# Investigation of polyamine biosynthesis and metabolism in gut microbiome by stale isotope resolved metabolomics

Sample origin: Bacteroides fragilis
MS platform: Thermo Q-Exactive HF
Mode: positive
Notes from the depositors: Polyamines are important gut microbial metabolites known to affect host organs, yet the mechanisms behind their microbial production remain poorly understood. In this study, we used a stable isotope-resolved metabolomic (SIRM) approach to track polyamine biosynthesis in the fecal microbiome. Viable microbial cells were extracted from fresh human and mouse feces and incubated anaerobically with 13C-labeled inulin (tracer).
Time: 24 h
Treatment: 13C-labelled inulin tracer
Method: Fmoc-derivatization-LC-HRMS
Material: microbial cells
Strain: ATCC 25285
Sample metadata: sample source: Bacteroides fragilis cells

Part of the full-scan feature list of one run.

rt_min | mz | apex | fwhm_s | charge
11.74 | 529.6944 | 8.9e5 | 10 | -
11.74 | 819.8391 | 8.5e5 | 8 | -
11.74 | 536.8271 | 8.2e5 | 11 | -
11.74 | 411.0846 | 8.0e5 | 17 | -
11.74 | 133.0972 | 7.9e5 | 10 | 3
11.75 | 540.4264 | 1.7e6 | 2 | -
11.75 | 358.3679 | 9.0e5 | 5 | -
11.77 | 552.7190 | 1.1e6 | 14 | -
11.78 | 304.8763 | 1.1e6 | 5 | -
11.78 | 533.9446 | 8.3e5 | 9 | -
11.80 | 113.9640 | 2.1e6 | 51 | -
11.81 | 409.0846 | 1.4e6 | 16 | -
11.81 | 284.2665 | 1.2e6 | 8 | -
11.83 | 265.2526 | 1.9e6 | 11 | 1
11.84 | 98.5125 | 5.7e6 | 21 | -
11.84 | 283.2631 | 4.4e6 | 10 | -
11.84 | 172.1332 | 9.6e5 | 9 | -
11.84 | 285.2697 | 8.1e5 | 9 | -
11.84 | 257.1933 | 7.9e5 | 7 | -
11.85 | 111.0205 | 2.1e6 | 48 | -
11.87 | 554.4414 | 4.4e6 | 10 | 1
11.87 | 170.1176 | 2.1e6 | 7 | -
11.87 | 280.2635 | 9.9e5 | 10 | -
11.89 | 83.0610 | 2.6e6 | 2 | -
11.90 | 344.2795 | 5.7e6 | 8 | 1
11.90 | 352.3394 | 4.1e6 | 10 | 1
11.90 | 663.4528 | 1.5e6 | 7 | -
11.90 | 92.0374 | 1.3e6 | 69 | -
11.91 | 173.1325 | 1.2e6 | 4 | -
11.91 | 281.2475 | 8.7e5 | 9 | 1
11.92 | 328.2635 | 2.8e6 | 7 | 1
11.92 | 338.3417 | 1.8e6 | 3 | 1
11.93 | 299.2581 | 3.4e6 | 7 | -
11.93 | 85.0766 | 2.9e6 | 6 | -
11.93 | 114.0917 | 2.2e6 | 114 | -
11.93 | 524.3367 | 1.2e6 | 4 | 1
11.93 | 229.1411 | 7.6e5 | 12 | -
11.94 | 207.1592 | 1.0e6 | 188 | -
11.95 | 124.0871 | 3.2e6 | 3 | -
11.95 | 97.0765 | 1.1e6 | 7 | -
11.95 | 128.1184 | 9.0e5 | 3 | -
11.96 | 586.2177 | 3.0e6 | 24 | 1
11.98 | 301.0927 | 1.4e6 | 14 | -
11.99 | 585.2148 | 7.7e6 | 24 | -
11.99 | 564.2855 | 4.1e6 | 25 | -
11.99 | 293.1067 | 3.2e6 | 13 | 2
11.99 | 112.0760 | 2.2e6 | 17 | -
11.99 | 574.2198 | 1.5e6 | 12 | -
11.99 | 102.0342 | 9.2e5 | 8 | -
11.99 | 566.2315 | 7.9e5 | 9 | 2
12.00 | 173.0922 | 4.7e6 | 17 | 1
12.00 | 136.8151 | 1.6e6 | 21 | -
12.00 | 136.8117 | 1.6e6 | 21 | -
12.00 | 847.3447 | 1.6e6 | 7 | 2
12.01 | 590.3018 | 4.6e6 | 6 | 1
12.01 | 592.3167 | 3.3e6 | 9 | -
12.01 | 111.0920 | 1.7e6 | 7 | -
12.01 | 122.0715 | 1.1e6 | 8 | -
12.01 | 301.5946 | 7.6e5 | 11 | -
12.02 | 631.3278 | 2.9e6 | 4 | 1
12.02 | 649.3392 | 1.6e6 | 10 | 1
12.02 | 423.0996 | 1.2e6 | 17 | 1
12.02 | 604.3171 | 1.1e6 | 5 | -
12.03 | 547.3225 | 2.0e6 | 17 | 1
12.03 | 547.3499 | 8.0e5 | 10 | -
12.04 | 565.2886 | 1.6e6 | 24 | -
12.04 | 593.3199 | 1.5e6 | 9 | -
12.04 | 839.3589 | 1.4e6 | 7 | 2
12.04 | 327.1975 | 9.4e5 | 13 | -
12.04 | 575.2192 | 8.7e5 | 13 | 2
12.04 | 848.8464 | 7.6e5 | 12 | 1
12.05 | 543.5712 | 1.3e6 | 10 | -
12.05 | 550.9841 | 1.2e6 | 15 | -
12.05 | 858.5670 | 9.1e5 | 15 | -
12.06 | 86.0970 | 2.3e6 | 20 | -
12.07 | 85.0766 | 4.2e6 | 6 | -
12.07 | 83.0610 | 3.6e6 | 6 | -
12.07 | 124.0871 | 2.1e6 | 7 | -
12.07 | 857.5649 | 9.2e5 | 19 | -
12.08 | 111.0206 | 2.7e6 | 32 | -
12.08 | 311.2775 | 2.2e6 | 17 | -
12.08 | 172.1332 | 1.1e6 | 10 | -
12.09 | 450.4303 | 1.5e6 | 10 | -
12.09 | 840.3606 | 9.6e5 | 10 | -
12.10 | 304.8725 | 1.1e6 | 3 | -
12.10 | 574.7210 | 8.8e5 | 13 | -
12.12 | 328.2847 | 2.0e6 | 20 | -
12.13 | 573.2500 | 8.3e5 | 10 | 1
12.14 | 270.2791 | 7.6e5 | 11 | -
12.15 | 299.2581 | 3.8e6 | 13 | 1
12.19 | 98.5125 | 4.9e6 | 6 | -
12.19 | 423.3620 | 6.4e6 | 10 | 1
12.19 | 526.5190 | 1.8e6 | 13 | -
12.19 | 387.1379 | 1.8e6 | 9 | 1
12.21 | 547.1940 | 8.1e5 | 6 | -
12.21 | 123.0793 | 4.4e6 | 6 | -
12.21 | 81.0453 | 2.2e6 | 2 | -
12.21 | 82.0532 | 1.2e6 | 6 | -
12.21 | 122.0715 | 1.1e6 | 5 | -
12.22 | 110.0716 | 2.5e6 | 10 | -
12.23 | 85.0766 | 6.2e6 | 7 | -
12.23 | 130.1592 | 3.3e6 | 72 | -
12.23 | 314.2689 | 1.6e6 | 10 | -
12.23 | 87.0922 | 1.5e6 | 4 | -
12.23 | 101.0714 | 1.4e6 | 8 | -
12.23 | 112.0760 | 1.3e6 | 7 | -
12.23 | 128.1184 | 1.1e6 | 5 | -
12.24 | 99.0557 | 1.3e6 | 5 | -
12.24 | 312.2808 | 1.1e6 | 18 | 1
12.24 | 163.0979 | 9.8e5 | 6 | -
12.24 | 304.8713 | 9.3e5 | 4 | -
12.24 | 113.0712 | 7.6e5 | 5 | -
12.26 | 449.3411 | 1.5e6 | 21 | -
12.27 | 584.5603 | 9.1e5 | 9 | 1
12.27 | 326.2690 | 3.1e6 | 9 | 1
12.27 | 217.0344 | 2.0e6 | 8 | 1
12.27 | 281.2478 | 1.2e6 | 23 | -
12.28 | 361.2220 | 7.9e6 | 8 | 1
12.28 | 273.0968 | 4.6e6 | 9 | 1
12.28 | 448.2905 | 3.1e6 | 11 | 1
12.28 | 259.1541 | 2.4e6 | 9 | 1
12.28 | 129.0184 | 1.5e6 | 8 | -
12.28 | 269.1384 | 1.5e6 | 8 | -
12.28 | 300.2898 | 1.2e6 | 10 | 1
12.29 | 279.1955 | 6.0e6 | 8 | 1
12.29 | 441.1886 | 5.8e6 | 8 | 1
12.29 | 827.4397 | 2.2e6 | 8 | 1
12.29 | 139.0027 | 2.1e6 | 9 | -
12.29 | 185.0809 | 1.9e6 | 8 | -
12.29 | 157.0133 | 1.3e6 | 9 | -
12.29 | 111.0080 | 1.2e6 | 9 | -
12.30 | 281.2023 | 2.1e6 | 8 | 1
12.30 | 213.0758 | 1.7e6 | 8 | 1
12.33 | 129.1024 | 4.8e6 | 3 | -
12.33 | 255.2319 | 2.8e6 | 11 | 1
12.33 | 403.1331 | 9.9e5 | 6 | 1
12.34 | 237.2214 | 1.8e6 | 9 | 1
12.34 | 344.3160 | 1.6e6 | 10 | 1
12.34 | 352.2845 | 1.2e6 | 10 | -
12.34 | 265.1587 | 9.0e5 | 7 | 1
12.34 | 446.2752 | 8.1e5 | 7 | -
12.34 | 568.2231 | 7.6e5 | 8 | -
12.37 | 99.0558 | 8.1e5 | 8 | -
12.38 | 122.0715 | 1.3e6 | 5 | -
12.42 | 149.0962 | 7.7e5 | 9 | -
12.43 | 507.2719 | 7.9e6 | 8 | -
12.43 | 199.1694 | 5.6e6 | 8 | 1
12.43 | 523.2459 | 4.7e6 | 9 | 1
12.43 | 111.1172 | 3.5e6 | 4 | 1
12.43 | 337.2009 | 3.0e6 | 8 | 1
12.43 | 133.1013 | 1.5e6 | 8 | -
12.43 | 189.1122 | 1.2e6 | 8 | -
12.43 | 337.2850 | 1.1e6 | 10 | 1
12.43 | 91.0548 | 9.8e5 | 12 | -
12.43 | 530.3483 | 9.2e5 | 12 | 1
12.43 | 587.3692 | 7.9e5 | 11 | 1
12.43 | 319.2996 | 7.7e5 | 10 | 1
12.44 | 309.2036 | 1.4e6 | 7 | 1
12.45 | 124.0871 | 4.3e6 | 4 | -
12.45 | 528.3316 | 2.4e6 | 11 | 1
12.45 | 123.0793 | 1.2e6 | 8 | -
12.45 | 128.1184 | 9.0e5 | 3 | -
12.45 | 140.0819 | 8.8e5 | 4 | -
12.46 | 561.2748 | 4.3e6 | 9 | 1
12.46 | 282.2702 | 3.7e6 | 10 | 1
12.46 | 111.1172 | 3.3e6 | 5 | 1
12.46 | 508.2753 | 2.8e6 | 8 | -
12.46 | 105.0703 | 1.2e6 | 37 | -
12.46 | 81.0453 | 8.0e5 | 4 | -
12.50 | 538.3529 | 1.3e6 | 10 | 1
12.50 | 264.2403 | 7.9e5 | 9 | -
12.51 | 228.1959 | 4.2e6 | 13 | 1
12.52 | 472.1802 | 4.3e6 | 9 | 1
12.52 | 112.0872 | 1.9e6 | 10 | -
12.52 | 590.3018 | 8.1e5 | 12 | -
12.53 | 124.0871 | 5.7e6 | 2 | -
12.53 | 83.0610 | 4.1e6 | 4 | -
12.53 | 263.2370 | 3.7e6 | 9 | -
12.53 | 110.0716 | 3.6e6 | 3 | 1
12.53 | 706.4958 | 1.8e6 | 13 | -
12.53 | 122.0715 | 1.6e6 | 7 | -
12.53 | 140.0819 | 9.6e5 | 2 | -
12.54 | 118.0865 | 2.8e6 | 44 | 1
12.54 | 238.1986 | 9.4e5 | 7 | 1
12.55 | 129.1024 | 3.5e6 | 14 | -
12.55 | 269.2022 | 2.3e6 | 20 | 1
12.55 | 434.1388 | 2.1e6 | 8 | 1
12.56 | 460.3630 | 1.3e6 | 7 | 1
12.56 | 707.4990 | 1.1e6 | 13 | -
12.56 | 747.5224 | 7.8e5 | 12 | -
12.57 | 267.2682 | 1.5e6 | 28 | -
12.57 | 228.2323 | 9.3e5 | 9 | -
12.57 | 396.2533 | 8.0e5 | 7 | 1
12.58 | 424.3633 | 9.9e5 | 9 | 1
12.59 | 417.3210 | 7.2e6 | 8 | 1
12.59 | 265.2526 | 7.0e6 | 8 | 1
12.59 | 284.2948 | 4.4e6 | 19 | 1
12.59 | 455.2770 | 4.3e6 | 8 | 1
12.59 | 434.3476 | 2.9e6 | 7 | 1
12.59 | 680.4803 | 1.6e6 | 23 | -
12.59 | 247.2421 | 1.2e6 | 9 | 1
12.59 | 283.2633 | 1.1e6 | 13 | 1
12.59 | 363.3104 | 9.2e5 | 9 | 1
12.60 | 506.3631 | 3.3e6 | 19 | 1
12.60 | 555.2255 | 3.1e6 | 25 | -
12.60 | 110.0204 | 2.9e6 | 51 | -
12.60 | 337.1547 | 2.1e6 | 29 | -
12.60 | 300.2898 | 1.8e6 | 9 | 1
12.60 | 112.0183 | 1.5e6 | 43 | -
12.60 | 319.2843 | 1.4e6 | 8 | 1
12.60 | 708.5110 | 9.1e5 | 25 | -
12.60 | 380.3369 | 7.8e5 | 7 | 1
12.60 | 421.3462 | 7.8e5 | 10 | -
12.60 | 336.3111 | 7.6e5 | 7 | -
12.63 | 83.0610 | 5.2e6 | 4 | -
12.64 | 275.2582 | 2.2e6 | 9 | 1
12.65 | 279.1956 | 2.5e6 | 8 | 1
12.65 | 281.2023 | 1.1e6 | 7 | 1
12.65 | 445.1201 | 1.0e6 | 8 | -
12.67 | 85.0766 | 6.8e6 | 7 | -
12.67 | 421.2512 | 1.6e6 | 32 | -
12.67 | 122.0715 | 1.5e6 | 5 | -
12.67 | 115.0869 | 1.2e6 | 39 | -
12.68 | 685.4355 | 1.7e6 | 24 | 1
12.68 | 423.2515 | 1.3e6 | 24 | 1
12.68 | 406.2143 | 9.0e5 | 7 | 1
12.68 | 765.5325 | 8.6e5 | 18 | -
12.69 | 362.3054 | 8.8e5 | 9 | -
12.70 | 385.1540 | 1.1e6 | 8 | 1
12.70 | 363.1719 | 9.1e5 | 9 | 1
12.71 | 118.0865 | 2.7e6 | 13 | -
12.73 | 98.5125 | 4.4e6 | 52 | -
12.74 | 247.2057 | 8.3e5 | 8 | 1
12.80 | 374.3031 | 2.8e6 | 10 | -
12.82 | 85.0766 | 6.5e6 | 6 | -
12.82 | 81.0454 | 1.6e6 | 7 | -
12.82 | 99.0558 | 1.6e6 | 9 | -
12.82 | 113.0713 | 8.9e5 | 10 | -
12.84 | 111.0920 | 2.4e6 | 7 | -
12.84 | 112.0873 | 2.1e6 | 6 | -
12.84 | 314.2689 | 1.2e6 | 9 | -
12.84 | 343.2116 | 1.1e6 | 8 | 1
12.85 | 268.2636 | 9.9e5 | 9 | 1
12.87 | 123.0793 | 5.3e6 | 2 | 1
12.87 | 387.3105 | 1.7e6 | 9 | 1
12.87 | 82.0532 | 1.6e6 | 2 | -
12.87 | 182.0813 | 9.2e5 | 9 | -
12.88 | 164.0706 | 7.7e6 | 9 | 1
12.88 | 226.0710 | 7.0e6 | 9 | 1
12.88 | 121.0651 | 6.3e6 | 10 | 1
12.88 | 604.2095 | 5.3e6 | 10 | 1
12.88 | 251.2370 | 3.1e6 | 12 | -
12.88 | 281.2839 | 2.4e6 | 10 | 1
12.88 | 118.0654 | 9.7e5 | 9 | -
12.88 | 233.2265 | 7.8e5 | 12 | 1
12.89 | 269.2475 | 6.5e6 | 12 | 1
12.89 | 85.0766 | 5.0e6 | 3 | -
12.89 | 620.1833 | 2.8e6 | 12 | 1
12.89 | 625.2697 | 2.0e6 | 6 | 1
12.96 | 328.2847 | 1.8e6 | 9 | 1
12.97 | 155.1292 | 1.1e6 | 12 | -
13.00 | 365.1884 | 1.1e6 | 9 | 1
13.01 | 83.0610 | 5.3e6 | 7 | -
13.01 | 81.0453 | 1.6e6 | 8 | -
13.01 | 140.0819 | 1.3e6 | 12 | -
13.05 | 734.5775 | 2.2e6 | 11 | 1
13.05 | 342.3003 | 1.4e6 | 11 | -
13.05 | 85.0402 | 1.0e6 | 5 | -
13.05 | 596.4885 | 9.2e5 | 12 | 1
13.07 | 99.5127 | 1.7e6 | 78 | -
13.09 | 111.0920 | 3.3e6 | 12 | -
13.11 | 226.2166 | 4.5e6 | 9 | 1
13.11 | 351.3006 | 4.1e6 | 9 | 1
13.11 | 448.2846 | 3.2e6 | 9 | 1
13.11 | 111.0206 | 3.2e6 | 64 | -
13.11 | 466.2954 | 3.2e6 | 9 | 1
13.11 | 483.3218 | 2.4e6 | 9 | 1
13.11 | 488.2772 | 1.4e6 | 8 | 1
13.11 | 270.2064 | 1.0e6 | 9 | 1
13.11 | 244.2272 | 8.9e5 | 8 | 1
13.12 | 254.1904 | 9.3e5 | 11 | -
13.13 | 113.9640 | 1.4e6 | 29 | -
13.13 | 112.0183 | 1.2e6 | 16 | -
13.14 | 957.3890 | 5.4e6 | 8 | 1
13.14 | 554.5508 | 1.7e6 | 13 | 1
13.14 | 453.3187 | 1.6e6 | 10 | 1
13.14 | 338.3417 | 1.4e6 | 21 | 1
13.15 | 413.3262 | 5.4e6 | 11 | 1
13.15 | 357.2999 | 1.8e6 | 18 | 1
13.15 | 296.1282 | 1.1e6 | 9 | 1
13.15 | 448.3633 | 1.0e6 | 11 | 1
13.17 | 83.0610 | 6.7e6 | 2 | -
13.17 | 87.0923 | 2.3e6 | 2 | -
13.17 | 431.3368 | 1.1e6 | 11 | -
13.20 | 99.5127 | 1.7e6 | 7 | -
13.21 | 130.1592 | 3.9e6 | 68 | -
13.25 | 545.2436 | 4.3e6 | 10 | 1
13.25 | 81.0453 | 4.3e6 | 4 | -
13.25 | 85.0402 | 2.0e6 | 9 | -
13.25 | 122.0715 | 1.9e6 | 7 | -
13.25 | 567.2256 | 1.0e6 | 10 | 1
13.27 | 149.0234 | 5.4e6 | 6 | -
13.29 | 111.0920 | 3.4e6 | 13 | -
13.29 | 122.0715 | 2.6e6 | 6 | -
13.29 | 97.0765 | 2.4e6 | 14 | -
13.30 | 680.3476 | 1.5e6 | 7 | -
13.30 | 256.2476 | 7.6e5 | 9 | -
13.31 | 247.2420 | 8.7e5 | 9 | 1
13.32 | 365.2663 | 1.5e6 | 8 | -
13.33 | 265.2526 | 5.8e6 | 9 | 1
13.33 | 297.2895 | 1.8e6 | 11 | -
13.33 | 659.2871 | 1.1e6 | 7 | 1
13.33 | 892.5612 | 8.5e5 | 6 | 1
13.33 | 298.2928 | 8.1e5 | 9 | -
13.34 | 654.3318 | 7.0e6 | 9 | 1
13.34 | 732.5619 | 2.7e6 | 9 | 1
13.34 | 696.3420 | 1.2e6 | 9 | 1
13.37 | 331.2843 | 2.9e6 | 9 | 1
13.38 | 313.2737 | 4.0e6 | 9 | 1
13.38 | 531.2742 | 3.4e6 | 10 | 1
13.39 | 110.0716 | 4.9e6 | 4 | 1
13.39 | 123.0793 | 4.3e6 | 6 | -
13.39 | 81.0454 | 3.2e6 | 2 | -
13.39 | 112.0873 | 3.0e6 | 4 | -
13.39 | 126.1028 | 2.8e6 | 4 | 1
13.39 | 101.0714 | 2.4e6 | 5 | -
13.39 | 140.0819 | 2.4e6 | 4 | -
13.39 | 163.0979 | 2.3e6 | 4 | 1
13.39 | 99.0558 | 2.3e6 | 3 | -
13.39 | 128.1184 | 2.0e6 | 4 | -
13.39 | 153.1136 | 1.7e6 | 6 | -
13.39 | 151.0980 | 1.7e6 | 4 | -
13.39 | 113.0713 | 1.6e6 | 3 | -
13.39 | 82.0532 | 1.5e6 | 4 | -
13.39 | 136.0870 | 1.5e6 | 4 | -
13.39 | 98.0717 | 1.3e6 | 5 | -
13.39 | 138.1027 | 1.3e6 | 4 | -
13.39 | 155.1292 | 1.2e6 | 11 | -
13.39 | 165.1136 | 1.0e6 | 4 | -
13.39 | 99.0921 | 9.3e5 | 4 | -
13.39 | 114.1029 | 8.7e5 | 3 | -
13.39 | 304.8705 | 7.9e5 | 4 | -
13.39 | 95.0609 | 7.6e5 | 6 | -
13.44 | 255.2682 | 8.3e5 | 11 | -
13.47 | 85.0766 | 7.2e6 | 2 | -
13.49 | 121.0286 | 3.6e6 | 5 | -
13.50 | 418.1437 | 5.3e6 | 8 | 1
13.50 | 196.0757 | 4.1e6 | 10 | 1
13.50 | 374.1540 | 2.0e6 | 8 | 1
13.50 | 240.0655 | 2.0e6 | 9 | 1
13.51 | 440.2596 | 8.8e5 | 3 | -
13.51 | 706.4954 | 8.2e5 | 13 | -
13.52 | 434.3268 | 8.4e5 | 5 | -
13.53 | 81.0453 | 1.5e6 | 3 | -
13.54 | 418.2437 | 1.5e6 | 17 | -
13.54 | 439.7575 | 1.2e6 | 11 | -
13.54 | 392.3115 | 8.3e5 | 10 | -
13.55 | 680.4802 | 2.0e6 | 27 | 1
13.57 | 149.0161 | 1.2e6 | 8 | -
13.58 | 121.0286 | 5.0e6 | 6 | -
13.59 | 85.0766 | 8.1e6 | 7 | -
13.59 | 83.0610 | 7.1e6 | 5 | -
13.59 | 81.0453 | 2.6e6 | 2 | -
13.59 | 99.0558 | 2.3e6 | 3 | -
13.59 | 82.9899 | 1.3e6 | 9 | -
13.60 | 87.0922 | 2.5e6 | 5 | -
13.60 | 190.0499 | 2.3e6 | 14 | -
13.60 | 615.3829 | 1.8e6 | 16 | -
13.60 | 390.3003 | 1.4e6 | 11 | -
13.60 | 389.0526 | 1.1e6 | 20 | -
13.60 | 151.0274 | 1.1e6 | 20 | -
13.60 | 393.5347 | 1.1e6 | 20 | -
13.60 | 391.2370 | 9.0e5 | 3 | -
13.60 | 418.7457 | 8.5e5 | 16 | -
13.61 | 431.2374 | 1.2e6 | 22 | -
13.61 | 149.0304 | 1.1e6 | 8 | -
13.62 | 394.2934 | 2.7e6 | 20 | -
13.62 | 391.3312 | 1.0e6 | 12 | -
13.62 | 307.2268 | 8.1e5 | 11 | -
13.63 | 391.3141 | 3.9e6 | 20 | 1
13.63 | 149.0170 | 1.4e6 | 15 | -
13.64 | 81.0454 | 3.6e6 | 4 | -
13.64 | 99.0557 | 2.8e6 | 2 | -
13.64 | 615.8831 | 1.2e6 | 16 | 2
13.65 | 83.0610 | 7.7e6 | 2 | -
13.65 | 110.0716 | 5.1e6 | 3 | -
13.65 | 122.0716 | 2.2e6 | 4 | -
13.65 | 140.0819 | 2.1e6 | 4 | -
13.65 | 128.1184 | 1.6e6 | 3 | -
13.66 | 113.1328 | 5.2e6 | 20 | 1
13.66 | 265.2527 | 3.9e6 | 11 | 1
13.66 | 563.5516 | 1.7e6 | 7 | 1
13.66 | 97.8214 | 1.5e6 | 21 | -
13.66 | 605.3962 | 9.0e5 | 14 | 2
13.67 | 261.1486 | 6.5e6 | 19 | 1
13.67 | 121.0287 | 6.5e6 | 13 | -
13.67 | 436.3423 | 4.1e6 | 22 | 1
13.67 | 613.3827 | 3.9e6 | 14 | 2
13.67 | 97.8193 | 2.0e6 | 22 | -
13.67 | 399.3104 | 1.5e6 | 8 | 1
